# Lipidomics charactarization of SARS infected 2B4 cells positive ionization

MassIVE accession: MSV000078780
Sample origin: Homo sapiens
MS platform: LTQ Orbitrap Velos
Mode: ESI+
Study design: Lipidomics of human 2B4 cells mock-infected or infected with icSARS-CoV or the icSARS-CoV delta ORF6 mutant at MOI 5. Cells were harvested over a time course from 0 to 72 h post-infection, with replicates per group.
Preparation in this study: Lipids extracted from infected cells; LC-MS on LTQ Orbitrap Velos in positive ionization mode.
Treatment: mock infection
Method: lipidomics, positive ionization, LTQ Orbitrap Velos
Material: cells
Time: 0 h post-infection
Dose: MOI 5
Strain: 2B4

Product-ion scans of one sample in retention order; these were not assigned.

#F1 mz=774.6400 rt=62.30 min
756.541   5
732.518   2
731.494   14
633.591   13
589.586   4
390.235   18
385.221   6
184.996   2
184.000   100

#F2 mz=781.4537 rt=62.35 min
764.460   26
763.803   12
762.662   2
746.671   2
722.488   14
721.488   16
657.690   3
656.714   6
640.676   8
627.552   5
421.424   2
420.243   4
407.393   100
393.362   5
392.240   7
390.358   3
389.377   41
339.937   15
184.050   7

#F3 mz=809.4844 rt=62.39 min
792.345   20
750.544   6
749.528   11
435.438   100
417.422   43
339.964   11
183.997   9

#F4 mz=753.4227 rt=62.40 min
736.424   35
735.688   29
734.593   4
710.487   3
709.550   5
697.680   2
694.541   3
612.534   10
393.274   51
392.268   53
391.328   3
390.284   5
389.389   4
379.343   100
365.253   8
364.241   10
362.229   15
361.315   43
339.985   18

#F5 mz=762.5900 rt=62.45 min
762.597   5
621.625   13
577.532   35
378.248   3
186.011   10
185.005   24
184.003   100

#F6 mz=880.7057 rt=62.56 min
863.704   12
862.728   8
822.665   2
821.744   29
820.526   3
798.609   3
795.705   3
794.640   4
793.608   16
739.758   20
697.605   3
621.603   24
607.652   14
606.648   4
605.638   13
604.696   4
603.806   5
599.535   5
594.497   5
581.641   7
580.566   6
579.526   16
578.577   7
577.589   3
286.942   9
282.970   5
184.981   3
184.010   100

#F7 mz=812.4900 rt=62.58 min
795.296   33
793.764   3
753.675   5
752.624   4
725.636   5
714.748   3
671.717   2
649.670   3
631.658   6
629.773   2
627.593   100
605.646   3
474.321   3
438.442   22
437.448   22
436.453   78
435.486   19
420.506   10
419.477   10
418.453   32
342.002   8
341.109   4
340.070   4
207.976   3
184.131   10

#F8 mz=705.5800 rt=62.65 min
687.629   12
579.387   12
184.986   6
184.005   100

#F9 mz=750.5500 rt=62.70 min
732.560   35
707.600   6
626.573   5
609.508   15
392.255   20
390.222   67
387.249   49
366.247   3
365.236   8
364.225   100
361.230   15
359.228   6
266.275   3
184.936   2
183.960   5

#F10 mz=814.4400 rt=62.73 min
814.444   100
797.574   3
796.721   10
795.733   3
771.588   1
755.590   3
754.637   2
726.543   1
716.660   1
715.670   1
673.653   4
652.817   1
630.466   1
629.563   40
628.600   3
627.740   2
606.558   1
603.636   1
477.241   1
476.396   22
475.399   1
474.414   2
451.466   1
448.362   2
438.508   3
423.449   5
420.261   8
418.474   1
395.396   1
392.275   13
390.273   3
364.313   2
339.203   3
207.943   1
185.043   1
184.007   24

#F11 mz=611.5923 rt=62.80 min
611.599   100
596.132   6
595.274   11
594.428   13
593.504   53
579.212   4
578.098   7
555.510   7
372.148   5
371.147   4
368.342   3
357.060   42
356.064   98
355.048   71
341.339   4
340.404   12
339.354   13
327.385   3
325.228   5
313.328   8
311.361   3
307.338   16
299.331   4
298.292   10
289.243   7
285.177   4
284.214   8
283.161   10
282.014   3
281.117   6
279.257   4
271.234   4
270.299   4
269.247   11
244.174   8
221.081   8

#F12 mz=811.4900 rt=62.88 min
794.428   42
793.615   15
792.744   4
752.566   10
751.548   16
648.716   4
631.626   4
630.623   9
627.510   3
626.531   3
537.640   2
438.040   3
437.437   98
436.444   67
435.438   100
419.434   40
418.429   32
417.416   47
341.974   11
341.025   8
339.963   16
335.354   2
183.997   15

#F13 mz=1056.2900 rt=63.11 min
1039.340   14
1038.590   6
1023.333   2
1022.653   3
579.127   7
578.274   3
577.158   4
505.062   28
504.067   20
503.056   27
431.045   28
430.044   27
429.029   44
417.059   3
416.025   3
415.039   4
369.130   3
357.001   48
355.994   46
355.006   100
342.920   8
341.948   6
340.940   18
326.951   5
324.938   6
295.113   3
282.961   11
281.954   16
280.961   47
268.875   7
267.999   3
266.892   16
264.952   6
250.911   6
248.920   7
221.052   4

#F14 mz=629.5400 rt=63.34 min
612.477   3
611.544   3
573.644   2
555.586   3
346.277   2
345.244   22
343.275   24
342.266   41
341.271   100
327.214   3
289.195   6
271.169   9
270.217   2
269.190   2
267.245   5
264.289   2
203.108   3
201.168   2
189.115   3
175.055   3
163.090   2
145.043   2

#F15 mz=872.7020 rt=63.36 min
855.902   8
855.273   4
854.250   3
837.841   3
813.678   4
785.520   3
771.556   5
757.575   4
687.688   14
612.524   3
608.591   4
601.547   2
599.504   2
590.692   3
575.684   2
504.406   2
184.990   3
184.007   100

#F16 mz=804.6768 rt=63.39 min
787.654   4
786.545   5
746.447   6
745.493   21
663.605   8
621.579   4
619.596   13
605.552   90
547.489   3
533.545   5
420.294   6
184.989   3
183.986   100

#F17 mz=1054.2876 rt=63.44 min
1043.291   3
1037.074   13
1036.097   10
1021.080   3
1019.110   5
1018.404   2
993.699   2
918.645   8
904.930   2
798.880   3
796.177   2
769.800   3
732.441   3
646.441   2
637.695   2
577.229   10
516.723   3
503.187   51
429.145   50
414.980   7
388.414   2
369.282   2
355.078   100
341.024   19
324.967   5
299.218   3
282.252   2
281.073   25
266.949   16
250.960   6
249.226   4
221.147   3

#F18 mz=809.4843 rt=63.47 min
792.323   22
750.523   9
749.526   13
626.549   2
537.495   3
435.417   100
417.415   40
339.975   10
183.999   14

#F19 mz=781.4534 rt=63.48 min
764.316   42
763.096   3
722.526   13
721.518   12
657.733   2
656.773   3
640.528   8
627.584   3
598.561   4
538.561   3
536.541   5
535.601   2
524.563   4
523.464   3
522.500   4
521.495   3
510.463   11
509.489   8
508.515   3
421.345   3
420.295   3
407.398   100
393.392   5
392.254   9
390.343   3
389.413   45
340.000   14
184.082   7

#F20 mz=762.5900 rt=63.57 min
762.584   3
621.582   6
577.511   36
378.334   3
186.001   10
185.001   23
184.017   100

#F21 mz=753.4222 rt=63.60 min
736.471   29
735.748   49
734.983   10
710.641   4
709.496   5
694.508   5
629.615   2
612.586   19
578.629   3
550.518   2
536.564   4
522.508   3
510.547   3
508.488   5
507.449   3
496.499   4
495.484   3
494.514   2
482.469   4
481.527   2
480.493   3
467.442   2
454.476   2
393.273   83
392.276   100
391.220   4
390.280   12
389.308   5
379.343   81
366.301   2
365.219   14
364.235   16
362.245   28
361.300   51
339.979   16
294.327   2

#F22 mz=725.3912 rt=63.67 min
708.469   18
707.732   37
706.945   10
682.462   5
669.570   2
667.146   2
666.511   78
627.549   8
601.608   4
584.633   4
542.569   4
440.307   3
365.252   85
364.245   100
362.258   30
361.256   22
351.345   42
339.998   7
333.335   10
266.306   3

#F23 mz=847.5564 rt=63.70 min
830.317   17
828.946   4
662.717   12
576.607   3
575.584   3
491.534   100
473.490   70
321.973   13
236.119   2
185.038   4
184.038   29

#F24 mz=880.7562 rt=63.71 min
863.674   20
607.584   3
606.291   4
605.566   100
581.491   14
579.491   48
553.494   7
184.024   2

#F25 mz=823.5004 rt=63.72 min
806.524   18
805.776   11
804.918   3
764.684   7
763.622   6
682.657   4
642.728   2
638.648   2
578.561   4
577.649   4
552.545   8
551.657   10
550.526   7
549.526   8
524.503   4
523.536   5
449.470   100
431.459   47
340.015   10
184.035   18

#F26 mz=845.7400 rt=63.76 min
828.640   7
827.710   25
787.655   3
786.704   4
731.545   4
719.548   4
704.708   8
660.647   23
593.320   2
585.592   7
574.565   3
563.592   4
548.569   3
507.278   7
506.322   2
505.262   3
461.333   2
459.384   4
236.074   4
184.964   7
184.002   100

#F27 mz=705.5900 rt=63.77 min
687.637   13
579.388   13
185.008   7
184.018   100

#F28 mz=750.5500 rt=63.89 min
733.672   5
732.565   32
715.639   4
707.549   4
626.576   3
609.520   15
451.470   2
392.248   25
390.255   66
387.278   44
366.279   2
365.246   8
364.229   100
361.216   17
359.257   6
266.227   4
184.037   5

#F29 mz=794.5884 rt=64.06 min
777.714   13
776.566   7
738.688   3
736.561   2
735.511   32
670.697   3
669.702   2
654.177   2
653.534   100
614.642   6
611.541   2
609.637   3
577.581   9
563.509   5
551.517   13
549.498   46
537.470   16
535.485   29
523.477   89
522.433   6
521.447   42
509.478   12
507.515   4
495.427   28
493.440   3
459.315   3
457.251   3
184.023   95

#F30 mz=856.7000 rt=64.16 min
839.719   18
838.893   8
798.630   4
797.582   7
796.833   2
770.529   5
769.564   10
715.685   5
673.658   3
601.624   2
599.586   2
597.567   3
592.539   2
583.517   5
582.511   3
581.548   45
580.567   30
579.582   9
555.517   17
554.490   17
553.517   7
547.390   3
537.524   7
283.077   3
184.873   3
184.010   100

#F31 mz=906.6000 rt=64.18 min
889.699   100
888.584   18
877.678   9
847.584   91
824.608   8
821.524   35
819.695   10
775.724   6
770.672   42
701.469   7
650.618   9
646.557   41
645.539   15
635.633   8
633.641   17
631.643   31
626.606   11
625.642   10
621.522   10
609.653   9
607.646   35
606.653   19
605.566   41
604.480   11
601.635   7
587.549   30
579.492   16
577.693   18
573.535   6
559.520   7
358.370   8
341.155   9
311.200   9
309.147   7
283.092   16
183.972   66

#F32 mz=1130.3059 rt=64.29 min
1113.315   19
1112.326   3
1097.298   10
1096.171   2
653.194   3
652.231   3
579.202   3
578.205   4
505.091   23
504.098   16
503.089   23
431.054   58
430.097   62
429.061   100
415.087   5
369.154   3
357.052   35
356.025   43
355.060   86
343.056   15
342.008   11
340.971   39
327.047   5
326.015   5
324.956   8
298.890   2
295.173   3
284.969   3
282.938   10
282.019   14
281.001   35
267.981   4
266.946   15
265.003   5
250.993   11
248.989   3

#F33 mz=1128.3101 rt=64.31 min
1111.342   6
1095.242   4
651.177   3
577.179   5
503.086   26
429.069   100
415.044   3
369.158   3
355.020   73
340.974   35
326.898   5
324.993   7
295.182   3
280.993   25
267.019   10
265.020   3
250.978   2
249.003   3

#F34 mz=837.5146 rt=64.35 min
820.356   15
778.651   18
777.681   5
652.573   28
651.625   3
537.525   2
463.481   100
445.477   48
339.967   9
184.002   5

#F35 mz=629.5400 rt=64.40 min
612.527   2
611.421   5
555.604   3
395.389   3
346.326   2
345.254   23
343.290   23
342.283   42
341.286   100
339.283   3
327.272   2
289.217   7
271.196   8
270.163   3
267.193   5
249.193   2
215.209   2
203.177   2
189.129   2
175.166   3
173.045   2
163.068   3
159.112   3

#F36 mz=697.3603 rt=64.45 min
680.852   3
680.117   100
678.678   10
641.609   4
638.595   5
599.578   19
573.546   11
551.556   2
340.040   17
323.293   81
311.246   12
305.335   20

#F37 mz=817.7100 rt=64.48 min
801.768   4
800.668   18
799.636   18
774.545   2
759.529   9
758.603   8
703.446   5
691.493   3
676.629   10
632.570   25
578.572   3
572.570   2
550.502   11
549.546   7
544.470   3
505.171   5
496.508   14
495.570   11
461.295   3
236.014   5
184.917   7
184.001   100

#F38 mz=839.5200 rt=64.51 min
822.495   31
821.550   19
820.701   5
780.641   10
779.599   11
676.697   4
659.671   4
658.658   8
654.648   21
653.702   4
565.566   3
465.491   100
464.492   93
463.464   100
447.454   51
446.462   44
445.466   55
341.975   8
340.961   5
340.020   15
183.981   2

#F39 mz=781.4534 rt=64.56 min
764.471   36
763.762   19
738.805   3
723.591   9
722.539   33
721.550   24
657.791   4
656.817   6
640.618   22
627.545   11
626.706   2
598.622   7
597.511   3
550.722   3
536.515   6
535.523   5
524.522   3
522.492   4
510.494   8
509.610   5
508.582   3
421.341   8
420.349   4
408.041   3
407.403   100
394.365   3
393.305   13
392.300   16
390.385   4
389.387   55
362.332   2
340.023   15
185.070   2
184.029   9

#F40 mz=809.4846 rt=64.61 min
792.550   25
791.825   14
790.855   6
751.521   5
750.542   58
749.555   79
685.744   5
684.772   5
655.689   3
647.756   3
629.657   7
628.626   6
626.529   12
625.568   12
624.563   3
578.639   6
564.572   4
563.612   5
552.588   3
550.551   12
549.548   11
538.507   25
537.492   22
536.529   11
535.546   9
524.535   6
523.583   6
522.467   5
521.524   3
510.480   7
509.482   6
435.445   100
417.448   42
339.993   13
185.012   7
184.033   65
